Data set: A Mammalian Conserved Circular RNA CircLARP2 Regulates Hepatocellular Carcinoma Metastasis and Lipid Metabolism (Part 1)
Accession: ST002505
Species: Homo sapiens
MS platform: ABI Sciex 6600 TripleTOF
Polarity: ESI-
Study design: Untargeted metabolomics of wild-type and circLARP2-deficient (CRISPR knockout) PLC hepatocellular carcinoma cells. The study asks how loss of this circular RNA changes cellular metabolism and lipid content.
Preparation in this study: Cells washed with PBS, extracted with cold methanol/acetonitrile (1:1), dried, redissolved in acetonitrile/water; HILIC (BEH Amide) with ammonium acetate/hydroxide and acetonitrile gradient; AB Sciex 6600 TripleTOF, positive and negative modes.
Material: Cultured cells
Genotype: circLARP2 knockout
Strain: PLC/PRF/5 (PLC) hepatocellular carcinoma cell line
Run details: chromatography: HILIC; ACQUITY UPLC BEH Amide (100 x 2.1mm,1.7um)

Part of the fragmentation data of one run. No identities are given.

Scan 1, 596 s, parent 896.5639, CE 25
    m/z (Th)     Int. [%]
     107.176            5
     112.985          100
     245.010            5
     388.304            5

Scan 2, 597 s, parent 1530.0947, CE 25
    m/z (Th)     Int. [%]
      78.958            5
      81.635            2
      83.817            2
      91.421            2
     104.687            2
     140.011            5
     160.059            3
     181.131            2
     196.038            4
     229.196            5
     281.249           16
     283.244           34
     298.806            3
     303.234           31
     327.234          100
     403.580            2
     418.274            7
     436.284           26
     644.824            3
     723.124            2
     746.516           85
     764.527           15

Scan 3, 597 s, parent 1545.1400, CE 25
    m/z (Th)     Int. [%]
      75.973           14
     147.943           15
     148.772           16
     211.628           13
     253.218          100
     254.222           24
     255.234           21
     279.234           31
     281.250           29
     300.532           15
     301.949           24
     305.250           49
     309.515           14
     645.440           20
     700.533           52
     701.539           24
     768.561           31
     769.560           32
    1050.185           17

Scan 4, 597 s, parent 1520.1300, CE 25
    m/z (Th)     Int. [%]
      94.283           26
     100.268           23
     108.273           22
     121.500           24
     149.392           24
     188.453           22
     223.771           22
     227.202           97
     255.234           42
     279.236           44
     281.249           60
     283.246           34
     300.988           25
     305.086           26
     305.251           57
     327.235           66
     618.486           32
     676.533           47
     746.517           39
     768.561          100
     806.191           28
    1215.192           28

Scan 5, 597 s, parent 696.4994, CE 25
    m/z (Th)     Int. [%]
     251.202           16
     277.218          100
     277.757            5
     436.286           12
     603.698            6
     696.496           20

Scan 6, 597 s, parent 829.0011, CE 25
    m/z (Th)     Int. [%]
     112.985            1
     168.043            4
     171.182            1
     224.070            4
     253.218            6
     255.203            2
     255.234           41
     256.237            4
     279.234           52
     280.237            7
     281.250           57
     282.253            7
     301.954            2
     305.250          100
     306.253           14
     307.266            3
     394.729            1
     480.313            4
     504.313            1
     506.322            3
     768.558           43
     769.561           18

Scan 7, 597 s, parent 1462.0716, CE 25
    m/z (Th)     Int. [%]
      78.958            4
     140.012            5
     196.038            4
     229.197            7
     253.218           25
     254.221            4
     255.234            9
     279.234           24
     280.239            4
     281.249           12
     283.244           42
     301.881            2
     301.947            2
     301.975            2
     327.234          100
     418.274           10
     436.284           31
     714.508           16
     715.518            6
     716.518            3
     746.516           80
     747.522            5

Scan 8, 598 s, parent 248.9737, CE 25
    m/z (Th)     Int. [%]
     120.158            1
     233.986            1
     248.974          100

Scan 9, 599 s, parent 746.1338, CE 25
    m/z (Th)     Int. [%]
      78.958            2
     107.086            1
     140.011            4
     177.164            2
     191.180            2
     196.038            3
     229.197            8
     239.240            2
     249.187            2
     283.244           47
     301.899            1
     327.234          100
     418.275           10
     436.285           32

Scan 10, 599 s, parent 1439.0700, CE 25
    m/z (Th)     Int. [%]
      78.958            5
      87.008            5
     123.968            4
     196.038            4
     229.196            6
     240.084            4
     283.244           43
     284.248           14
     290.086            9
     301.895            7
     327.234          100
     327.277            8
     328.237           37
     361.066            5
     418.274            7
     436.283           28
     437.285           10
     642.420            4
     746.513           49
     747.518           64
    1003.099            5
    1331.802            5

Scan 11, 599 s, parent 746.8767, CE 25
    m/z (Th)     Int. [%]
      78.958            3
     107.086            1
     117.070            1
     121.102            1
     140.011            5
     149.133            1
     177.165            2
     191.180            2
     196.038            5
     229.197            7
     239.239            2
     249.187            2
     283.244           53
     284.248            5
     297.222            1
     301.904            1
     327.234          100
     328.237           14
     418.275           11
     419.280            1
     436.285           36
     437.287            4

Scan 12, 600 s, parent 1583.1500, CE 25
    m/z (Th)     Int. [%]
      78.803           16
      92.348           17
     101.239           17
     237.574           19
     241.219           19
     255.235           32
     267.234          100
     268.239           22
     281.250           45
     303.234           89
     304.238           28
     327.236           29
     329.249           82
     330.253           31
     730.541           74
     731.549           62
     776.563           61
     777.576           46
